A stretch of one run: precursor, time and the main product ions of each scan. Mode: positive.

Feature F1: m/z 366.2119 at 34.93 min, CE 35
MZ,norm. int.
123.1517,9.16
133.1460,35.91
160.0462,17.09
234.0032,29.98
244.1832,13.46
274.3332,20.19
277.1687,7.35
310.1334,13.43
313.0086,83.79
317.1672,12.23
323.3357,17.82
331.2081,17.07
339.1902,8.54
348.3015,100.00

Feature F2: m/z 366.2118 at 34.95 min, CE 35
MZ,norm. int.
133.1013,36.62
176.8904,6.92
205.1529,18.77
228.9606,10.32
232.2694,26.07
245.7816,6.21
264.2334,8.56
290.3401,7.24
313.0776,78.17
320.1748,21.09
330.2562,20.63
348.1195,100.00
349.2698,11.40
351.4106,6.37

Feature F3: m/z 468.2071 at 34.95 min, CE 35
MZ,norm. int.
293.0769,9.06
305.2297,4.66
307.2352,4.92
324.1657,9.65
338.2631,21.81
380.2755,7.07
403.3879,5.96
414.2783,8.42
415.0794,26.42
432.8723,100.00
449.5322,7.80
450.2651,15.64
451.0359,13.93
458.7206,8.05

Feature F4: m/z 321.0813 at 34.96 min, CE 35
MZ,norm. int.
145.0200,51.61
157.0332,14.66
159.0904,14.72
162.1117,24.43
162.9453,100.00
177.0308,16.36
214.1721,18.25
236.1430,15.31
262.1796,18.30
277.2093,30.74
284.9257,30.22
293.1479,30.88
302.2708,59.86
303.2025,80.71

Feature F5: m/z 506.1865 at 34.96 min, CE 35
MZ,norm. int.
320.8214,46.39
327.2505,61.13
329.6771,5.96
338.8317,100.00
343.8705,5.95
357.2776,45.46
397.8920,38.70
428.7174,5.17
445.9359,6.19
447.1916,4.43
488.1619,19.15
488.9718,19.37

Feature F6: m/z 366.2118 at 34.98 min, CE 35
MZ,norm. int.
133.0125,23.96
189.0182,33.54
205.1896,12.88
242.1468,27.51
250.0276,18.04
253.1546,12.88
264.2640,16.33
267.8862,18.81
285.2192,13.98
313.3799,100.00
322.2088,34.30
331.1528,36.62
338.2323,27.56
348.3984,88.23

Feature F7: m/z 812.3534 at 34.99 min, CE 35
MZ,norm. int.
322.8348,33.47
348.3550,100.00
362.3653,76.95
465.3649,63.57
470.5486,35.62
518.1588,71.48
528.3439,41.26
629.2145,96.19
631.8192,46.70
638.2447,55.42
680.2490,43.99
722.1682,41.21
727.5356,90.58
750.3347,83.20

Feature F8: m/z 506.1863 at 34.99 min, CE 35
MZ,norm. int.
151.0174,5.77
320.8922,27.12
327.1203,100.00
330.0240,7.17
338.8440,68.31
357.2983,35.38
360.2495,6.67
374.3221,4.52
376.9177,5.15
397.8745,23.77
446.4741,15.06
470.1463,4.88
488.2990,22.02

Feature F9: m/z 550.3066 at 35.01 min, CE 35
MZ,norm. int.
371.1993,100.00

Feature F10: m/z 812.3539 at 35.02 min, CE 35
MZ,norm. int.
235.2803,18.95
309.6616,13.38
316.2202,31.20
362.1324,57.08
487.3010,9.97
589.2462,25.66
596.1849,13.40
632.5751,20.07
647.2957,9.98
650.3068,31.20
688.1995,32.40
753.5136,13.37
794.5210,100.00

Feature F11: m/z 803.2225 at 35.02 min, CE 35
MZ,norm. int.
286.9763,10.21
317.2050,39.50
479.1273,100.00
641.0020,89.11

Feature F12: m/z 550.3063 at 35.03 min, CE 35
MZ,norm. int.
371.2097,100.00

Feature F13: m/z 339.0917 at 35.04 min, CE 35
MZ,norm. int.
162.9725,15.11
177.0309,48.78
214.2523,11.18
215.1637,16.03
279.2746,29.15
280.2558,13.18
289.1768,26.17
293.3293,10.30
295.1071,12.61
297.2647,17.33
307.1808,23.75
311.2533,30.96
321.2705,100.00
324.2419,10.34

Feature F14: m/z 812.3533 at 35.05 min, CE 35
MZ,norm. int.
308.3594,27.42
362.1266,80.81
395.2688,85.21
546.0577,43.58
636.0645,34.13
642.2861,33.94
650.1693,59.77
661.5943,77.54
688.0580,19.63
690.7036,30.71
696.1359,27.42
712.2927,100.00
730.7332,22.84
762.4068,29.76

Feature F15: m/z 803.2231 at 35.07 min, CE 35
MZ,norm. int.
317.1528,30.22
479.1593,100.00
623.0630,6.19
640.9861,49.88

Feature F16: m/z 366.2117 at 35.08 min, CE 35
MZ,norm. int.
132.9608,8.81
134.0703,16.76
168.9179,9.75
190.1503,11.23
276.7362,9.03
280.1124,10.80
286.1624,16.38
314.2811,34.45
321.1645,19.17
331.9540,51.61
335.1237,23.56
338.3070,10.82
349.1167,100.00
349.9376,47.39

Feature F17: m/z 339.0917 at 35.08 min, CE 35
MZ,norm. int.
177.0958,39.72
214.1695,15.01
219.2318,11.76
253.1903,10.97
274.9618,13.40
279.0202,13.07
289.1451,20.30
293.0416,14.26
295.2623,20.90
303.2137,14.28
307.2215,7.07
311.1798,12.66
320.2910,6.63
321.1694,100.00

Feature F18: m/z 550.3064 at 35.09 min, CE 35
MZ,norm. int.
371.2117,100.00
372.2272,7.01

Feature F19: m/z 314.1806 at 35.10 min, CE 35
MZ,norm. int.
297.0924,100.00

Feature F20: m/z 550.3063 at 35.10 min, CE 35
MZ,norm. int.
371.2069,100.00
372.2057,7.70

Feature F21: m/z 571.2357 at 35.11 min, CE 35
MZ,norm. int.
260.1077,9.48
328.0425,7.81
335.8637,7.06
393.3524,5.75
396.9332,9.83
408.7863,37.74
409.4168,100.00
410.2370,6.11
437.0652,4.87
481.2812,5.21
527.3676,9.75
541.3478,5.96
553.3340,35.69
562.7819,10.23

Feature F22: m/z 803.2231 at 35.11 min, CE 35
MZ,norm. int.
317.1205,40.21
479.1010,100.00
641.0311,72.27
785.2292,6.74

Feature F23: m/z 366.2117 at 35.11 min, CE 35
MZ,norm. int.
133.0085,14.18
134.0575,23.38
152.1641,5.66
169.9799,6.60
247.0392,6.52
295.3609,15.16
314.0115,100.00
322.9827,5.74
331.3351,27.25
332.0217,24.22
335.1663,6.60
339.0512,6.62
349.1106,92.92
350.0167,8.75

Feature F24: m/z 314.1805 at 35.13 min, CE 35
MZ,norm. int.
297.1051,100.00

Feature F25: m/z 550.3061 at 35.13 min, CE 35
MZ,norm. int.
371.2397,100.00
372.2361,4.56

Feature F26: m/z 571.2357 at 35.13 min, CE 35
MZ,norm. int.
368.2389,4.06
390.2485,6.10
393.4103,5.63
409.2847,100.00
437.1387,6.30
481.0278,5.77
504.1794,4.16
509.5200,4.06
553.2637,12.41
561.3233,7.56

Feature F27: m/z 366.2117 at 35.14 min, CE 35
MZ,norm. int.
132.9187,7.21
133.9408,20.35
165.9461,18.04
201.0706,7.40
283.2492,9.53
288.7573,9.17
312.9754,18.40
314.2042,30.20
331.2062,16.24
332.0674,13.99
337.2287,5.77
349.3289,100.00
350.0941,6.48
358.1549,15.10

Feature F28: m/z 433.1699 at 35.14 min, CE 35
MZ,norm. int.
253.1526,100.00
254.2364,5.79
267.0472,4.03
415.2517,9.80

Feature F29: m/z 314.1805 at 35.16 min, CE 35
MZ,norm. int.
297.0511,100.00

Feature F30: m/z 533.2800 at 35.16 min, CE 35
MZ,norm. int.
194.9537,7.86
282.3524,100.00
283.3023,17.20
309.0032,8.47
370.9883,23.16
386.2091,14.44
389.1963,10.28
453.2545,8.54
495.4274,14.00
501.0754,6.99
505.1315,13.28
515.2966,45.70
516.2256,6.95
524.3267,6.74

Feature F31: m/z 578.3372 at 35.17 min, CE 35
MZ,norm. int.
371.1477,100.00

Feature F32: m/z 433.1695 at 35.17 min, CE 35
MZ,norm. int.
253.1678,100.00
254.2085,12.72
326.7984,4.29
387.2012,5.33
414.3120,5.95
415.1568,12.84

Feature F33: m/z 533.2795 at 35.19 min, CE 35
MZ,norm. int.
325.3412,27.00
357.0825,43.80
371.1172,44.43
397.3345,24.10
402.9850,27.12
417.9518,47.41
426.2297,22.63
434.1793,28.47
435.2288,16.67
471.4282,24.82
476.4948,15.56
515.3384,100.00
516.0331,16.98
522.0422,54.35

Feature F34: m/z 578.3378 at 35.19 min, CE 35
MZ,norm. int.
371.1683,100.00

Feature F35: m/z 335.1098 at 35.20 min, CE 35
MZ,norm. int.
204.1568,30.27
205.0717,6.45
232.9580,8.40
277.1460,49.29
286.1342,4.66
289.1457,4.28
299.2743,6.54
315.9651,6.43
317.0887,100.00
318.2319,5.56

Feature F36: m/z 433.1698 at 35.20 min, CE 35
MZ,norm. int.
157.0413,4.29
253.1466,100.00
254.1959,15.73
266.9886,4.45
415.2341,12.35

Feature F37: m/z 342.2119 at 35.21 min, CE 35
MZ,norm. int.
297.0901,100.00

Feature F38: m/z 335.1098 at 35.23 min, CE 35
MZ,norm. int.
171.9655,4.02
188.1776,4.73
204.0976,27.88
277.1194,46.19
289.2492,8.56
299.2292,8.18
316.0876,14.72
317.1918,100.00
318.2645,4.41

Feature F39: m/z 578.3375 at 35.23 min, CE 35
MZ,norm. int.
371.1686,100.00

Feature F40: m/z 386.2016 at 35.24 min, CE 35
MZ,norm. int.
209.1182,15.45
224.2196,32.06
265.9730,14.04
268.8011,11.26
308.0457,22.55
314.2911,21.61
315.1934,11.27
324.3342,17.07
338.0232,11.26
340.3720,100.00
342.2290,17.59
350.3444,10.96
351.9030,15.78
368.2173,52.93

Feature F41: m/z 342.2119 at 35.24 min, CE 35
MZ,norm. int.
279.1762,4.16
297.0658,100.00

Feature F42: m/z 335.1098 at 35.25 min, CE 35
MZ,norm. int.
204.1408,15.16
277.1378,44.29
316.1005,11.71
317.2521,100.00
326.3035,6.23

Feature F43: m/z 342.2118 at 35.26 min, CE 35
MZ,norm. int.
297.0377,100.00

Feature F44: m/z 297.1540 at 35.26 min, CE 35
MZ,norm. int.
89.0365,4.39
103.0081,39.38
133.0165,9.50
146.9565,10.47
162.9460,4.78
177.0148,12.01
190.9153,26.44
209.0183,5.37
235.0494,11.99
251.1293,49.90
279.0869,100.00

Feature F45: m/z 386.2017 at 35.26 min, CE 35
MZ,norm. int.
182.1609,13.62
209.0963,18.57
224.2482,45.70
263.2793,14.71
338.3318,12.62
340.1371,79.25
350.1311,25.61
351.1295,12.60
357.1750,21.98
360.6907,17.87
366.0805,30.62
368.1411,100.00
369.0999,22.16
376.7220,20.29

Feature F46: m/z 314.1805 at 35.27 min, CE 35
MZ,norm. int.
298.1390,100.00

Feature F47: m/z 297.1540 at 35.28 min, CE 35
MZ,norm. int.
88.9514,4.10
102.8930,38.50
133.0788,8.74
147.0242,11.66
163.0626,5.71
177.0713,13.96
190.9493,27.17
195.1446,4.55
209.0661,5.21
235.0239,11.19
251.1317,53.12
279.1205,100.00

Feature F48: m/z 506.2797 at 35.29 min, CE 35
MZ,norm. int.
253.2251,4.35
327.2431,100.00

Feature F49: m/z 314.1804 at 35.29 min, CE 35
MZ,norm. int.
298.1190,100.00

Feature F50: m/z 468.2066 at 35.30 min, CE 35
MZ,norm. int.
306.2206,100.00
334.2253,22.40
336.1317,15.17
347.2420,22.03
368.1677,27.22
377.4134,10.11
378.1208,8.35
380.8078,10.89
387.7818,29.49
414.2306,19.53
432.1995,21.75
433.1265,14.42
450.1878,69.73
451.7632,22.30

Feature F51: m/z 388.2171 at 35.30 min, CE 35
MZ,norm. int.
371.1320,100.00

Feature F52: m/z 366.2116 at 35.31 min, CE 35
MZ,norm. int.
133.0445,17.26
169.0276,4.44
204.0135,24.32
313.2460,4.41
330.3981,48.00
331.2741,16.05
348.2718,100.00
349.0291,5.40

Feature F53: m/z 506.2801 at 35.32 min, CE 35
MZ,norm. int.
253.1566,4.74
327.1370,100.00

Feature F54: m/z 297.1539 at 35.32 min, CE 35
MZ,norm. int.
88.9953,4.26
102.9505,42.72
133.0375,10.71
147.0086,10.54
163.0699,5.00
175.0647,5.12
177.0176,16.54
190.9611,28.52
195.2252,4.25
209.1162,5.41
235.0826,12.61
251.0565,57.96
279.0413,100.00

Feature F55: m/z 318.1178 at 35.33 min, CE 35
MZ,norm. int.
138.0473,7.00
138.9434,27.93
156.1236,100.00
261.1213,42.04
300.1072,11.57
300.8065,16.16

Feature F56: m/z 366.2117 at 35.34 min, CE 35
MZ,norm. int.
133.0678,9.79
204.0046,23.10
312.1639,9.16
313.0372,14.53
314.1406,6.23
324.2995,8.33
331.3831,11.31
338.1405,5.59
348.3209,100.00

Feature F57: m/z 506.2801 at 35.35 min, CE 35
MZ,norm. int.
253.0584,4.53
327.1664,100.00

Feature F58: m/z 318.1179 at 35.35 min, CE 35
MZ,norm. int.
138.0228,5.25
138.9968,35.67
155.9771,100.00
261.1710,27.71
299.2271,4.17

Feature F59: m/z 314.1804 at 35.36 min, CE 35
MZ,norm. int.
298.1035,100.00

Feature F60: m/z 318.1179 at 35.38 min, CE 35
MZ,norm. int.
138.9089,75.83
156.0015,100.00
261.1151,31.35

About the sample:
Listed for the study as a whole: Petroselinum crispum, blank sample
Mass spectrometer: LTQ-FT (Thermo Fisher Scientific)
Sample: treatment: greenhouse grown; cultivar: Paramount; tissue: shoot; organism: Petroselinum crispum
Study: LC-MS analysis of parsley
